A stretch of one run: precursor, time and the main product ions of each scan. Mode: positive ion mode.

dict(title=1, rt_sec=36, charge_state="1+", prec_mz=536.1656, x=np.array([73.0471, 91.0574, 149.0450, 167.0556, 221.0845, 223.0639, 225.0431, 239.0951, 281.0511, 283.0307, 299.0620, 344.9767, 359.0289, 415.0370, 503.1077]), int=np.array([13, 16, 23, 30, 4, 5, 5, 8, 17, 6, 100, 14, 9, 12, 4]))

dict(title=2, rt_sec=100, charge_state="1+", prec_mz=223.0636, x=np.array([73.0473, 163.0985, 164.0823, 207.0327, 223.0640]), int=np.array([4, 7, 4, 8, 100]))

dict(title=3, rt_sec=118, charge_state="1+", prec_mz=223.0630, x=np.array([163.0975, 164.1546, 169.8317, 223.0641]), int=np.array([22, 16, 19, 100]))

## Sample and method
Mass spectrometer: Q Exactive
This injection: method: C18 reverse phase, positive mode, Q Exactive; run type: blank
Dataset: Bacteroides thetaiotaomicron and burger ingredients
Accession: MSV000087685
